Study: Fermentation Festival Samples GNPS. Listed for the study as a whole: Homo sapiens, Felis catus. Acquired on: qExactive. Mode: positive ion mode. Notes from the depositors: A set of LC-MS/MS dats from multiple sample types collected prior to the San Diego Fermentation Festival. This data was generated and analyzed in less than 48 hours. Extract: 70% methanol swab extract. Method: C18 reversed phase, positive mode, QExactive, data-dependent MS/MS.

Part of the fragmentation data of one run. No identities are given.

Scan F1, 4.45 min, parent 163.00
strong (>30%): 139.9820
medium (5-30%): 105.0338 116.9663

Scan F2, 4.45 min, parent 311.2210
strong (>30%): 109.1014 121.1012 125.0960 127.1117 133.1012 137.0959 139.1116 155.1064 275.2002 293.2101

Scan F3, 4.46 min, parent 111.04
strong (>30%): 111.0443 111.0807
medium (5-30%): 111.0918
weak (<5%): 110.4901

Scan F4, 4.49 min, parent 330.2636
strong (>30%): 125.0962 151.1116 161.1324 189.1120 277.2158
medium (5-30%): 107.0858 133.1011 163.1116 171.1015 179.1428

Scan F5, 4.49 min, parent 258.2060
strong (>30%): 132.1019 223.1693
medium (5-30%): 104.1073 127.1120 205.1583 212.2071 212.2375
weak (<5%): 187.1476 241.0989 241.1797

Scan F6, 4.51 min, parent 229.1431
strong (>30%): 109.1014 229.1427
medium (5-30%): 119.0856 137.0956 155.1064 173.1169
weak (<5%): 111.0806 113.0599 113.0964 127.1117

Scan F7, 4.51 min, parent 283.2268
strong (>30%): 107.0856 109.1015 121.1013 123.1171 125.0962 133.1011 135.1166 149.1324 247.2052 265.2155

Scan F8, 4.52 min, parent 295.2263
strong (>30%): 107.0857 109.1014 121.1012 125.0961 133.1010 135.1167 137.0961 151.1115 161.1322 277.2157

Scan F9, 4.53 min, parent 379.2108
strong (>30%): 221.0805 239.0909 293.1377 379.2075
medium (5-30%): 167.0336 259.1326 275.1278 277.1426 311.1487 343.1894

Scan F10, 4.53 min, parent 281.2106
strong (>30%): 113.0599 193.1586
medium (5-30%): 107.0858 109.1013 119.0856 121.1011 123.0804 177.1273 207.1376 263.2001

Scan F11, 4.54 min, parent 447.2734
strong (>30%): 289.1429 447.2775
medium (5-30%): 107.0857 125.0962 307.1529 361.2012 379.2112
weak (<5%): 217.0858 343.1887 429.2607

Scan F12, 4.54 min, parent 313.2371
strong (>30%): 107.0857 109.1014 121.1013 125.0962 135.1166 141.1273 149.0596 151.1116 173.1172 277.2157

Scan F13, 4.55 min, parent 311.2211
strong (>30%): 107.0860 109.1013 119.0856 121.1012 125.0960 127.1118 155.1066 239.0908 275.1999 293.2104

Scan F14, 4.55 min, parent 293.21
strong (>30%): 107.0857 109.1014 120.0809 121.0843 137.0959 149.0960 151.1116 163.1113 275.2000 293.2103

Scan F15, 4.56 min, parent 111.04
strong (>30%): 111.0807
medium (5-30%): 111.0443 111.0921

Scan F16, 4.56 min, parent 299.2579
strong (>30%): 107.0857 109.1015 111.1170 121.1012 133.1012 147.1167 161.1324 175.1480 245.2256 263.2365

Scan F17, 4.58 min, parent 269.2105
strong (>30%): 107.0858 121.1014 123.1167 135.0802 135.1166 141.1273 215.1794 233.1889 251.2003
medium (5-30%): 109.1013

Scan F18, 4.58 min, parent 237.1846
strong (>30%): 123.0804
medium (5-30%): 107.0857 109.1013 121.1013 135.1164 161.1324 177.1637 201.1630 219.1735 237.1857

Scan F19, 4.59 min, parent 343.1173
strong (>30%): 133.0283 149.0596
medium (5-30%): 105.0338 143.0703 177.0543
weak (<5%): 109.1014

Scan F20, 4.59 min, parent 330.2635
strong (>30%): 107.0858 109.1014 119.0858 121.1012 125.0962 135.1166 155.1063 173.1172 189.1122 277.2159

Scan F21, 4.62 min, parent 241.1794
strong (>30%): 107.0858 121.1013 133.1011 135.1168 149.1324 159.1166
medium (5-30%): 111.0807 117.0700 131.0855 195.1377

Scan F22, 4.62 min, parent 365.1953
strong (>30%): 167.0338 221.0807 225.0753 239.0910 279.1223 297.1327
medium (5-30%): 207.0649 261.1121 275.1267 365.1924

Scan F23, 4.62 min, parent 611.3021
strong (>30%): 423.1974 611.3010
medium (5-30%): 197.0781 211.0939 213.1120 227.1274 437.2137
weak (<5%): 125.0961 189.1122 249.1095

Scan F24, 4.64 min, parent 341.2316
strong (>30%): 107.0858 109.1016 121.1012 123.0805 125.0964 135.1169 137.0960 149.1324 151.1119 277.2155

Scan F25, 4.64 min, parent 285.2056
strong (>30%): 141.0909 169.1221
medium (5-30%): 107.0858 109.1014 119.0857 123.1171 133.1012 153.0906 193.1222 225.1278

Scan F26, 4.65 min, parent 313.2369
strong (>30%): 119.0857 147.1167 277.2157 295.2262
medium (5-30%): 107.0858 109.1014 121.1013 133.1011 135.1169 165.1274

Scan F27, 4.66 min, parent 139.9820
strong (>30%): 116.9661 139.9820
medium (5-30%): 111.9683

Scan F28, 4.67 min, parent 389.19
strong (>30%): 246.0495 302.1120 315.1205
medium (5-30%): 259.0337 277.0446 320.1227 333.1061 353.1717 371.1820 389.1867

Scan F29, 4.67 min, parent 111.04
strong (>30%): 102.9568

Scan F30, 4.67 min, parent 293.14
strong (>30%): 167.0337 223.0962
medium (5-30%): 151.1115 275.2001
weak (<5%): 109.1016 149.0961 163.1116

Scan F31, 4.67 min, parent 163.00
strong (>30%): 105.0338 139.9820
medium (5-30%): 116.9663
weak (<5%): 107.0859

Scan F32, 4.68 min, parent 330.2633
strong (>30%): 107.0858 109.1013 121.1013 133.1010 135.1168 139.1117 149.1322 173.1171 195.1378 277.2156

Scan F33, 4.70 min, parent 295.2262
strong (>30%): 107.0857 151.1116 165.1271 277.2156 295.2261
medium (5-30%): 109.1014 121.1013 125.0961 133.1011 135.1167

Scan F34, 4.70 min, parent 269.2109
strong (>30%): 107.0858 109.1014 113.0598 121.1013 123.1168 135.1166 149.0961 215.1786 233.1901 251.2011

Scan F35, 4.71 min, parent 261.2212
strong (>30%): 149.0229 243.2101 261.2206
medium (5-30%): 107.0858 121.1013 133.1013 135.1167 147.1168 205.0490 205.0849

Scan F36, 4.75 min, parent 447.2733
strong (>30%): 293.1383 447.2750
medium (5-30%): 109.1015 221.0797 259.1331 277.1423 311.1483 327.1956 345.2050 429.2637

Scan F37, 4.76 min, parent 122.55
strong (>30%): 100.0246 105.0337 116.9665 117.9663

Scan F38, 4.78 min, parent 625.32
strong (>30%): 211.0938 437.2138 625.3179
medium (5-30%): 227.1273
weak (<5%): 125.0961 189.1119 249.1091 415.2320

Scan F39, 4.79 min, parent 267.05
strong (>30%): 197.0119 215.0224
medium (5-30%): 105.0338 179.0011 214.9856 267.0536
weak (<5%): 109.0651 109.1014 160.9905 211.0597

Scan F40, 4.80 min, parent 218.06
strong (>30%): 105.0338 197.0119
medium (5-30%): 179.0013 215.0224
weak (<5%): 106.0371

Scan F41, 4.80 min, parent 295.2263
strong (>30%): 107.0858 109.1013 121.1012 127.1118 133.1010 151.1116 165.1274 179.1427 277.2159 295.2263

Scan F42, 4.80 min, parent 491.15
strong (>30%): 105.0337 149.0596 334.0954 475.1056
medium (5-30%): 197.0119 267.0535 273.0774 371.0796 476.1090
weak (<5%): 150.0628

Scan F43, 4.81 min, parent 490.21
strong (>30%): 105.0338 149.0596 334.0954 475.1057
medium (5-30%): 197.0119 267.0534 273.0776 345.0638 371.0797 476.1091

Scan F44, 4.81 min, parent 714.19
strong (>30%): 399.0747 400.0779
medium (5-30%): 149.0595 197.0120 267.0526 268.0573 371.0801 372.0830 417.0836 418.0869

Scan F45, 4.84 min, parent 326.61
strong (>30%): 105.0338 149.0596
medium (5-30%): 106.0371 150.0629 303.0709
weak (<5%): 207.0499 311.0754

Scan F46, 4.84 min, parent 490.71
strong (>30%): 105.0338 149.0596 334.0956 475.1058
medium (5-30%): 197.0118 267.0538 273.0774 371.0796 389.0899 476.1092

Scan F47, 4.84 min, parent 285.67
strong (>30%): 165.0181 183.0287
medium (5-30%): 166.0216 184.0320 225.1272

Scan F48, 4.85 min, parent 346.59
strong (>30%): 105.0338 149.0596
medium (5-30%): 106.0371 150.0630 220.9921 247.0078 248.0101 273.0239 291.0340
weak (<5%): 292.0356

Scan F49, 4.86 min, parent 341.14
strong (>30%): 165.0181 183.0286 285.0753
medium (5-30%): 105.0338 149.0596 281.0305
weak (<5%): 191.0337 237.0044 263.0201

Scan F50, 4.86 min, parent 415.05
strong (>30%): 119.0857 149.0596
medium (5-30%): 105.0338 238.9998 265.0153 283.0259

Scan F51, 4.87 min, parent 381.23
strong (>30%): 167.0337 223.0962 239.0910
medium (5-30%): 221.0806 295.1536

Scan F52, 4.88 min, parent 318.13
strong (>30%): 149.0596 150.0630 151.0651 152.0676
medium (5-30%): 105.0338 106.0371 107.0394
weak (<5%): 108.0416

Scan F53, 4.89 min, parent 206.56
strong (>30%): 105.0338 197.0119
medium (5-30%): 179.0013
weak (<5%): 106.0372

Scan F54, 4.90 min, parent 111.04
strong (>30%): 103.0147

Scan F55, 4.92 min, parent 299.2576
strong (>30%): 107.0858 109.1014 111.1171 123.1169 133.1011 141.1273 147.1167 155.1428 161.1324 245.2261

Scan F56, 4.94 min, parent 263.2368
strong (>30%): 109.1015 123.1170 133.1012 147.1167 245.2260 263.2365
medium (5-30%): 119.0857 121.1013 149.1324 161.1323

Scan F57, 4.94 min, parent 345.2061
strong (>30%): 261.1482 271.1324 289.1430 345.2052
medium (5-30%): 141.0181 187.0236 233.0806 243.1375 317.2107 327.1949

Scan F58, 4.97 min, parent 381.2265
strong (>30%): 167.0338 223.0963 239.0911
medium (5-30%): 221.0807 295.1536

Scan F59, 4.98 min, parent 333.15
strong (>30%): 149.0596 150.0630 207.1014
medium (5-30%): 105.0338 106.0370 209.0806 259.1325 265.1429 277.1429
weak (<5%): 181.0856

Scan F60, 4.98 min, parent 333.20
strong (>30%): 149.0596 150.0630 207.1014
medium (5-30%): 105.0338 106.0371 209.0806 259.1327 265.1432 277.1430 333.2036

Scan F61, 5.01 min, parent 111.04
strong (>30%): 111.0443 111.0808
medium (5-30%): 111.0557 111.0919

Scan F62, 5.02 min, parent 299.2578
strong (>30%): 109.1014 111.1170 123.1170 133.1011 137.1324 141.1272 147.1167 155.1429 161.1322 245.2260

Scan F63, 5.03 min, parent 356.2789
strong (>30%): 128.1434 296.2578 356.2790
medium (5-30%): 140.1067 142.1589 170.1540 183.1378 261.2209 278.2468 338.2684

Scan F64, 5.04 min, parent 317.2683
strong (>30%): 109.1014 111.1171 119.0857 123.1169 133.1012 141.1272 147.1167 155.1428 161.1323 245.2260

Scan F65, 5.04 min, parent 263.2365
strong (>30%): 109.1014 121.1013 133.1012 147.1167 245.2260 263.2365
medium (5-30%): 119.0856 123.1169 135.1168 161.1323

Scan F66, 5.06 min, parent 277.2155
strong (>30%): 107.0858 121.1012 135.1168 149.1323 277.2157
medium (5-30%): 109.1014 133.1010 147.0437 165.0545 221.0807

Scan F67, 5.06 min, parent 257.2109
strong (>30%): 109.1014 121.1013 123.1168 133.1011 137.1323 147.1164 203.1791
medium (5-30%): 107.0857 119.0856 193.1953

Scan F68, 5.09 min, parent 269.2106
strong (>30%): 107.0858 109.1014 121.1013 133.1011 135.1169 141.0909 149.1326 209.1900 251.2006 269.2103

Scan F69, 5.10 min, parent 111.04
strong (>30%): 105.8686

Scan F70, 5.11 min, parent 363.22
strong (>30%): 127.0754 211.0961 223.0961 239.0908
medium (5-30%): 167.0337 205.0858 261.1480 279.1586 289.1428 295.1532

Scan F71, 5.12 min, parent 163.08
strong (>30%): 119.0492 139.9820
medium (5-30%): 105.0338 116.9663

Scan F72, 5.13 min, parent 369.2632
strong (>30%): 135.1168 179.1428 277.2158
medium (5-30%): 107.0858 121.1013 133.1011 147.1168 149.1324 151.1115 161.1324

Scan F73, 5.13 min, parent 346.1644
strong (>30%): 149.0597 163.0753
medium (5-30%): 105.0339 119.0493

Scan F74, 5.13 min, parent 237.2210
strong (>30%): 107.0859 109.1014 121.1013 123.1170 135.1168 149.1324 163.1481 219.2105 237.2209
medium (5-30%): 109.0649

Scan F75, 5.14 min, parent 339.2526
strong (>30%): 109.1014 121.1012 123.1169 135.1168 137.1324 147.1167 173.1322 279.2314
medium (5-30%): 107.0857 149.1322

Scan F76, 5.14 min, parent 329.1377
strong (>30%): 119.0492 149.0596 163.0752
medium (5-30%): 105.0338
weak (<5%): 273.1481

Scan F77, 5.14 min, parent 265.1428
strong (>30%): 209.0806
medium (5-30%): 167.0336 191.0701 209.0470 265.1431
weak (<5%): 153.0179 163.0751 173.0596

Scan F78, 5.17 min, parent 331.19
strong (>30%): 201.1273 243.1375 257.1165 261.1480 275.1274 295.1686 313.1793 331.1873
medium (5-30%): 149.1324 296.2297

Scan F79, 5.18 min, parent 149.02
strong (>30%): 105.0338
medium (5-30%): 149.0233
weak (<5%): 121.0285

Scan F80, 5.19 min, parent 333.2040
strong (>30%): 149.0596 150.0629 209.0806 333.2032
medium (5-30%): 167.0335 191.0700 193.0852 259.1329 265.1430 277.1430

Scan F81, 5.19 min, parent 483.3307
strong (>30%): 123.0805 401.3047 429.2990 447.3094
medium (5-30%): 125.0960 189.1122 383.2939 411.2888 419.3157 465.3203

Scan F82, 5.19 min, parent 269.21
strong (>30%): 107.0859 109.1014 121.1012 123.1167 125.0961 141.1271 155.1064 223.2050 233.1896 251.2005

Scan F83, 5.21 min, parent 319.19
strong (>30%): 177.0544 195.0650 251.1274
medium (5-30%): 153.0546 189.1272 233.1172 245.1174 263.0911 263.1271 275.1274

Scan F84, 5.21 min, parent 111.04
strong (>30%): 102.9567 103.1012

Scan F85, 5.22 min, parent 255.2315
strong (>30%): 107.0858 109.1015 111.0807 121.1014 125.0963 135.1167 139.1116 149.1324 163.1480 219.2105

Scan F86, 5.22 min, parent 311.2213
strong (>30%): 125.0962 151.1117 247.2051 275.2000 293.2105
medium (5-30%): 107.0858 109.1014 121.1012 137.0961 177.1273

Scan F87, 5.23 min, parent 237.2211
strong (>30%): 107.0857 109.1013 121.1012 123.1170 135.1168 149.1323 163.1479 219.2105 237.2210
medium (5-30%): 137.1324

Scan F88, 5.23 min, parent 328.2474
strong (>30%): 125.0962
medium (5-30%): 109.1015 119.0856 133.1012 137.0960 151.1118 177.1273 247.2048 275.2002 293.2106

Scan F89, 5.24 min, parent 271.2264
strong (>30%): 109.1015 111.1170 121.1012 123.1168 133.1012 135.1168 147.1166 161.1324 217.1949 235.2054

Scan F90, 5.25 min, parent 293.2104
strong (>30%): 107.0858 125.0962 149.0960 151.1118 179.1428 247.2049 275.2001 293.2098
medium (5-30%): 119.0854 133.1011

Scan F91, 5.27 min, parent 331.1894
strong (>30%): 201.1271 243.1375 257.1166 261.1475 295.1687 313.1792 331.1880
medium (5-30%): 149.1323 173.1323 275.1271

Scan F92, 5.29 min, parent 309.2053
strong (>30%): 107.0858 109.1013 165.0909 171.1014 193.1223 245.1895 253.1066 263.1998 291.1950
medium (5-30%): 179.1062

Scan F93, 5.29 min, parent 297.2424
strong (>30%): 107.0858 109.1015 121.1013 123.1169 125.0962 135.1169 149.0959 155.1424 261.2209 279.2318

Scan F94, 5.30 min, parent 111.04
strong (>30%): 102.9564 106.0153

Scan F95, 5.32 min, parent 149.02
strong (>30%): 105.0338 149.0232
medium (5-30%): 121.0285

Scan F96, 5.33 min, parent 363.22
strong (>30%): 223.0961 239.0909
medium (5-30%): 167.0338 205.0856 261.1481 277.1430 289.1428 295.1534 327.1947 345.2054

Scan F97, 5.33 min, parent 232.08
strong (>30%): 105.0338 197.0119
medium (5-30%): 179.0012 215.0223

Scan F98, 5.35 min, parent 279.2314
strong (>30%): 109.1014 123.1168 137.1323 173.1323 279.2314
medium (5-30%): 107.0858 121.1012 131.0855 135.1167 149.1324

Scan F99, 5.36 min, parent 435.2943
strong (>30%): 155.0701 163.1327
medium (5-30%): 101.0964 107.0705 111.0443 145.1221 157.0858 173.0808 217.1068 261.1326

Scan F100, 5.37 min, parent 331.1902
strong (>30%): 201.1272 243.1373 257.1167 261.1480 295.1687 313.1793 331.1888
medium (5-30%): 149.1324 195.0648 275.1271

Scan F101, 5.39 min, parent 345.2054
strong (>30%): 201.1271 243.1376 261.1481 289.1427 309.1844 327.1948 345.2057
medium (5-30%): 149.1324 209.0804 271.1324

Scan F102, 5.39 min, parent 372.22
strong (>30%): 201.1272 313.1792 372.2170
medium (5-30%): 173.1320 243.1364 267.1742 271.1326 295.1689 330.2066 331.1895

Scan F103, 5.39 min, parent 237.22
strong (>30%): 107.0859 109.1014 121.1013 123.1171 135.1168 149.1323 163.1479 219.0899 219.2105 237.2212

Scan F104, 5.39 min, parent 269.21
strong (>30%): 107.0858 109.1015 121.1013 135.1167 205.1949 215.1791
medium (5-30%): 123.1169 149.1325 223.2052 233.1899

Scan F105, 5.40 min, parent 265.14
strong (>30%): 209.0806
medium (5-30%): 167.0338 191.0702 209.0471 265.1429
weak (<5%): 153.0179 163.0752 173.0595

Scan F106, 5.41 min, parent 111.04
strong (>30%): 111.0445 111.0807
medium (5-30%): 111.0918

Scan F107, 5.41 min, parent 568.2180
strong (>30%): 149.0597
medium (5-30%): 105.0338 193.0858

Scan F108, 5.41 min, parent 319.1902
strong (>30%): 177.0543 195.0650 251.1272
medium (5-30%): 153.0544 189.1275 233.1168 245.1165 263.0918 263.1267 275.1274

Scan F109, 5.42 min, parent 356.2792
strong (>30%): 107.0859 109.1014 121.1013 135.1171 139.1116 167.1064 321.2419
medium (5-30%): 131.0855 149.0960 303.2304

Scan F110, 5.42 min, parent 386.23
strong (>30%): 201.1272 327.1948 386.2328
medium (5-30%): 173.1325 243.1375 271.1323 285.1479 309.1843 344.2215 345.2060

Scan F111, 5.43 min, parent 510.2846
strong (>30%): 111.1170 120.0808 133.0859 228.1377 274.1432 327.1953
medium (5-30%): 318.1331 345.2058 424.2127 492.2743

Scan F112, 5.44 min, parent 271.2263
strong (>30%): 109.1014 113.0963 123.1169 127.1117 217.1951
medium (5-30%): 111.1172 121.1013 133.1012 135.1168 147.1166

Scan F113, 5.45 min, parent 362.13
strong (>30%): 105.0338 163.0751
medium (5-30%): 106.0370 164.0785 165.0807 197.0118 215.0224
weak (<5%): 179.0013 341.0687

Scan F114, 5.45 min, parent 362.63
strong (>30%): 105.0338 163.0751
medium (5-30%): 106.0370 164.0785 165.0808 197.0119 239.0909 261.1481 289.1430 345.2052

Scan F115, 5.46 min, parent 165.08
strong (>30%): 105.0338 106.0371 107.0395 165.0808

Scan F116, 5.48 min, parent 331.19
strong (>30%): 105.0338 201.1272 243.1376 257.1168 261.1482 295.1686 313.1793 331.1879
medium (5-30%): 149.1322 275.1272

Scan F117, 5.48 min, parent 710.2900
strong (>30%): 365.1357 366.1389 367.1415 368.1442
medium (5-30%): 105.0338 163.0754
weak (<5%): 164.0789 244.1019

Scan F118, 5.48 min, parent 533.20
strong (>30%): 105.0338 163.0752 381.1000 503.1369
medium (5-30%): 197.0118 301.1086 399.1113 504.1400 521.1472
weak (<5%): 240.0906
